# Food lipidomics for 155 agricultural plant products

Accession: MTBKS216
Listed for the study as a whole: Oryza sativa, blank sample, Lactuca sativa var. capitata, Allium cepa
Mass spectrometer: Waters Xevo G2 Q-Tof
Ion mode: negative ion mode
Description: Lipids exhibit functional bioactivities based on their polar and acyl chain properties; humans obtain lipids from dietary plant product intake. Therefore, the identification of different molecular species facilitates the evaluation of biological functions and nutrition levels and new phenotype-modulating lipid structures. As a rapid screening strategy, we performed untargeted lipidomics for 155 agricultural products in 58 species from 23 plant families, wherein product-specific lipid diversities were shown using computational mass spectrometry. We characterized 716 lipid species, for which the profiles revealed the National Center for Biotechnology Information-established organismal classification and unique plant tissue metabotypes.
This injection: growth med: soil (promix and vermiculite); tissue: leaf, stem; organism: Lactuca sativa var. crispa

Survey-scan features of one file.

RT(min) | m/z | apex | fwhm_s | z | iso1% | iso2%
11.83 | 692.424 | 2.2e2 | 4 | - | - | -
11.84 | 485.284 | 2.9e2 | 1 | - | - | -
11.84 | 130.044 | 2.3e2 | 3 | - | - | -
11.84 | 699.507 | 1.7e2 | 3 | - | - | -
11.85 | 694.450 | 5.0e2 | 2 | - | - | -
11.85 | 123.059 | 2.4e2 | 1 | - | - | -
11.85 | 148.055 | 1.9e2 | 2 | - | - | -
11.86 | 124.048 | 2.7e2 | 2 | - | - | -
11.86 | 120.052 | 1.6e2 | 3 | - | - | -
11.86 | 937.538 | 3.0e2 | 2 | - | - | -
11.86 | 698.489 | 2.2e2 | 5 | - | - | -
11.86 | 110.041 | 2.1e2 | 3 | - | - | -
11.87 | 201.957 | 1.7e2 | 4 | - | - | -
11.87 | 670.455 | 3.4e2 | 2 | - | - | -
11.88 | 322.710 | 2.0e2 | 3 | - | - | -
11.88 | 734.466 | 3.0e2 | 2 | - | - | -
11.88 | 937.524 | 2.2e2 | 2 | - | - | -
11.88 | 159.977 | 1.8e2 | 2 | - | - | -
11.89 | 197.811 | 3.7e2 | 2 | - | - | -
11.89 | 938.546 | 2.2e2 | 2 | - | - | -
11.89 | 491.362 | 1.7e2 | 2 | - | - | -
11.90 | 180.843 | 7.2e2 | 7 | - | - | -
11.90 | 320.715 | 2.8e2 | 5 | - | - | -
11.90 | 673.476 | 2.8e2 | 4 | - | - | -
11.90 | 124.051 | 1.9e2 | 2 | - | - | -
11.91 | 144.880 | 4.8e2 | 2 | - | - | -
11.91 | 134.039 | 1.6e2 | 3 | - | - | -
11.91 | 756.435 | 2.7e2 | 2 | - | - | -
11.91 | 791.421 | 1.8e2 | 2 | - | - | -
11.92 | 938.527 | 2.1e2 | 2 | - | - | -
11.92 | 758.456 | 2.8e2 | 3 | - | - | -
11.93 | 127.047 | 2.6e2 | 2 | - | - | -
11.93 | 187.943 | 1.6e2 | 3 | - | - | -
11.93 | 322.716 | 5.5e2 | 1 | - | - | -
11.93 | 698.475 | 4.5e2 | 2 | - | - | -
11.93 | 691.442 | 3.2e2 | 5 | 1 | 51 | -
11.93 | 670.455 | 2.7e2 | 3 | - | - | -
11.96 | 158.975 | 5.8e2 | 5 | - | - | -
11.97 | 734.463 | 2.2e2 | 3 | - | - | -
11.97 | 136.050 | 2.0e2 | 3 | - | - | -
11.97 | 485.286 | 1.8e2 | 3 | - | - | -
11.98 | 142.883 | 3.0e2 | 1 | - | - | -
11.99 | 100.935 | 6.1e2 | 3 | - | - | -
11.99 | 937.540 | 1.9e2 | 1 | - | - | -
11.99 | 698.473 | 2.9e2 | 1 | - | - | -
11.99 | 187.946 | 2.6e2 | 1 | - | - | -
12.00 | 320.719 | 2.7e2 | 3 | - | - | -
12.00 | 144.879 | 3.5e2 | 4 | - | - | -
12.01 | 101.933 | 4.0e2 | 2 | - | - | -
12.01 | 673.475 | 3.1e2 | 4 | - | - | -
12.01 | 106.041 | 2.1e2 | 2 | - | - | -
12.02 | 320.714 | 2.1e2 | 3 | - | - | -
12.02 | 938.521 | 3.8e2 | 2 | - | - | -
12.02 | 187.939 | 1.9e2 | 2 | - | - | -
12.02 | 778.442 | 1.9e2 | 2 | - | - | -
12.02 | 142.879 | 3.2e2 | 2 | - | - | -
12.02 | 123.056 | 2.3e2 | 3 | - | - | -
12.04 | 158.978 | 5.2e2 | 4 | - | - | -
12.04 | 197.812 | 1.8e2 | 1 | - | - | -
12.04 | 826.564 | 1.6e2 | 2 | - | - | -
12.05 | 697.480 | 5.3e2 | 6 | - | - | -
12.05 | 696.465 | 7.1e2 | 2 | - | - | -
12.05 | 136.053 | 3.4e2 | 2 | - | - | -
12.06 | 322.715 | 4.3e2 | 5 | - | - | -
12.07 | 672.477 | 5.8e2 | 3 | 1 | 48 | -
12.07 | 756.438 | 2.3e2 | 2 | - | - | -
12.07 | 698.486 | 2.2e2 | 3 | - | - | -
12.07 | 187.941 | 2.7e2 | 1 | - | - | -
12.07 | 123.056 | 2.4e2 | 1 | - | - | -
12.07 | 124.055 | 2.3e2 | 2 | - | - | -
12.07 | 734.451 | 2.2e2 | 1 | - | - | -
12.09 | 697.480 | 4.6e2 | 2 | - | - | -
12.09 | 123.061 | 3.1e2 | 2 | - | - | -
12.09 | 755.433 | 1.6e2 | 3 | - | - | -
12.10 | 870.613 | 1.6e2 | 2 | - | - | -
12.11 | 951.515 | 2.9e2 | 1 | - | - | -
12.11 | 320.715 | 2.4e2 | 2 | - | - | -
12.11 | 101.934 | 1.7e2 | 3 | - | - | -
12.12 | 673.470 | 3.7e2 | 3 | - | - | -
12.12 | 769.441 | 1.7e2 | 2 | - | - | -
12.12 | 758.462 | 1.6e2 | 3 | - | - | -
12.12 | 791.422 | 1.9e2 | 3 | - | - | -
12.12 | 124.051 | 2.8e2 | 1 | - | - | -
12.12 | 699.490 | 2.0e2 | 5 | - | - | -
12.13 | 187.941 | 1.9e2 | 3 | - | - | -
12.13 | 180.844 | 6.1e2 | 2 | - | - | -
12.14 | 694.458 | 4.0e2 | 8 | - | - | -
12.14 | 813.400 | 3.0e2 | 2 | - | - | -
12.14 | 148.052 | 2.3e2 | 1 | - | - | -
12.14 | 732.443 | 1.8e2 | 3 | - | - | -
12.15 | 123.052 | 2.1e2 | 3 | - | - | -
12.15 | 734.471 | 1.8e2 | 3 | - | - | -
12.16 | 697.488 | 3.8e2 | 1 | - | - | -
12.16 | 138.017 | 4.0e2 | 1 | - | - | -
12.16 | 692.442 | 1.6e2 | 2 | - | - | -
12.16 | 939.519 | 1.6e2 | 1 | - | - | -
12.17 | 691.425 | 4.1e2 | 4 | - | - | -
12.17 | 320.709 | 2.1e2 | 2 | - | - | -
12.17 | 201.959 | 2.0e2 | 2 | - | - | -
12.17 | 134.039 | 1.8e2 | 2 | - | - | -
12.18 | 793.421 | 1.8e2 | 4 | - | - | -
12.18 | 110.040 | 1.6e2 | 1 | - | - | -
12.18 | 288.754 | 3.3e2 | 2 | - | - | -
12.18 | 691.441 | 3.0e2 | 2 | - | - | -
12.19 | 754.437 | 1.8e2 | 2 | - | - | -
12.19 | 148.051 | 1.7e2 | 2 | - | - | -
12.19 | 195.812 | 2.8e2 | 2 | - | - | -
12.19 | 124.052 | 1.6e2 | 3 | - | - | -
12.20 | 142.887 | 3.0e2 | 1 | - | - | -
12.20 | 734.460 | 2.4e2 | 3 | - | - | -
12.21 | 100.934 | 6.0e2 | 9 | - | - | -
12.21 | 697.475 | 5.7e2 | 3 | - | - | -
12.21 | 187.947 | 2.3e2 | 4 | - | - | -
12.22 | 106.042 | 3.0e2 | 3 | - | - | -
12.22 | 672.469 | 6.3e2 | 8 | - | - | -
12.22 | 124.049 | 3.0e2 | 2 | - | - | -
12.22 | 121.031 | 1.8e2 | 1 | - | - | -
12.22 | 761.427 | 1.6e2 | 1 | - | - | -
12.23 | 937.533 | 6.8e2 | 1 | - | - | -
12.23 | 144.885 | 2.8e2 | 1 | - | - | -
12.23 | 137.034 | 1.7e2 | 2 | - | - | -
12.24 | 106.037 | 2.7e2 | 2 | - | - | -
12.24 | 197.809 | 2.4e2 | 2 | - | - | -
12.24 | 148.051 | 1.9e2 | 4 | - | - | -
12.24 | 231.937 | 1.8e2 | 2 | - | - | -
12.24 | 669.449 | 7.2e2 | 11 | - | - | -
12.24 | 673.459 | 4.5e2 | 2 | - | - | -
12.24 | 121.042 | 2.1e2 | 1 | - | - | -
12.24 | 120.056 | 1.9e2 | 3 | - | - | -
12.25 | 146.970 | 2.1e2 | 1 | - | - | -
12.25 | 938.540 | 5.6e2 | 2 | - | - | -
12.25 | 257.820 | 2.6e2 | 1 | - | - | -
12.25 | 134.034 | 2.5e2 | 1 | - | - | -
12.25 | 219.844 | 1.6e2 | 5 | - | - | -
12.26 | 158.974 | 7.1e2 | 4 | - | - | -
12.26 | 142.884 | 2.3e2 | 6 | - | - | -
12.26 | 324.716 | 2.2e2 | 2 | - | - | -
12.27 | 320.719 | 2.5e2 | 4 | - | - | -
12.28 | 697.473 | 4.8e2 | 4 | - | - | -
12.28 | 127.053 | 1.8e2 | 7 | - | - | -
12.28 | 937.524 | 5.6e2 | 4 | - | - | -
12.28 | 162.896 | 1.8e2 | 1 | - | - | -
12.29 | 322.714 | 3.3e2 | 4 | - | - | -
12.29 | 157.932 | 1.7e2 | 2 | - | - | -
12.30 | 123.055 | 3.2e2 | 1 | - | - | -
12.30 | 696.475 | 6.9e2 | 4 | - | - | -
12.30 | 699.498 | 5.5e2 | 1 | - | - | -
12.31 | 672.474 | 6.7e2 | 4 | 1 | 68 | -
12.31 | 691.442 | 4.1e2 | 3 | - | - | -
12.32 | 146.968 | 4.3e2 | 2 | - | - | -
12.32 | 953.515 | 1.7e2 | 2 | - | - | -
12.32 | 130.042 | 1.6e2 | 3 | - | - | -
12.33 | 197.813 | 3.0e2 | 2 | - | - | -
12.33 | 734.447 | 1.9e2 | 3 | - | - | -
12.33 | 195.814 | 2.3e2 | 2 | - | - | -
12.34 | 670.456 | 3.5e2 | 3 | - | - | -
12.35 | 231.934 | 1.7e2 | 3 | - | - | -
12.35 | 939.560 | 4.7e2 | 2 | - | - | -
12.36 | 322.718 | 3.8e2 | 2 | - | - | -
12.36 | 136.054 | 2.2e2 | 2 | - | - | -
12.36 | 952.512 | 2.1e2 | 5 | - | - | -
12.37 | 697.471 | 7.3e2 | 1 | - | - | -
12.37 | 201.960 | 2.3e2 | 3 | - | - | -
12.37 | 322.715 | 5.6e2 | 2 | - | - | -
12.37 | 769.446 | 3.8e2 | 1 | - | - | -
12.38 | 734.464 | 3.0e2 | 1 | - | - | -
12.38 | 951.499 | 2.4e2 | 1 | - | - | -
12.38 | 146.966 | 1.8e2 | 1 | - | - | -
12.38 | 938.527 | 4.3e2 | 3 | - | - | -
12.38 | 691.425 | 3.5e2 | 1 | - | - | -
12.38 | 134.038 | 1.9e2 | 4 | - | - | -
12.38 | 221.841 | 2.0e2 | 2 | - | - | -
12.39 | 673.467 | 2.8e2 | 2 | - | - | -
12.39 | 699.484 | 2.5e2 | 3 | - | - | -
12.39 | 696.463 | 6.0e2 | 2 | - | - | -
12.40 | 106.043 | 2.5e2 | 2 | - | - | -
12.40 | 691.439 | 2.4e2 | 2 | - | - | -
12.41 | 813.401 | 1.6e2 | 2 | - | - | -
12.41 | 672.468 | 6.4e2 | 6 | - | - | -
12.42 | 954.513 | 2.0e2 | 3 | - | - | -
12.42 | 123.058 | 1.7e2 | 1 | - | - | -
12.42 | 937.536 | 5.2e2 | 4 | - | - | -
12.43 | 144.881 | 3.6e2 | 2 | - | - | -
12.43 | 320.717 | 3.0e2 | 2 | - | - | -
12.43 | 158.980 | 5.8e2 | 2 | - | - | -
12.43 | 698.487 | 1.7e2 | 2 | - | - | -
12.43 | 691.427 | 1.6e2 | 2 | - | - | -
12.43 | 951.516 | 5.3e2 | 3 | - | - | -
12.43 | 694.451 | 4.1e2 | 3 | - | - | -
12.43 | 938.541 | 3.7e2 | 6 | - | - | -
12.43 | 187.941 | 2.8e2 | 1 | - | - | -
12.43 | 197.811 | 1.9e2 | 3 | - | - | -
12.43 | 793.411 | 1.8e2 | 2 | - | - | -
12.44 | 322.717 | 2.6e2 | 1 | - | - | -
12.44 | 137.009 | 2.0e2 | 1 | - | - | -
12.44 | 673.484 | 2.3e2 | 6 | - | - | -
12.45 | 324.718 | 1.7e2 | 2 | - | - | -
12.45 | 697.481 | 6.4e2 | 5 | - | - | -
12.45 | 158.976 | 5.3e2 | 1 | - | - | -
12.45 | 670.454 | 4.4e2 | 2 | - | - | -
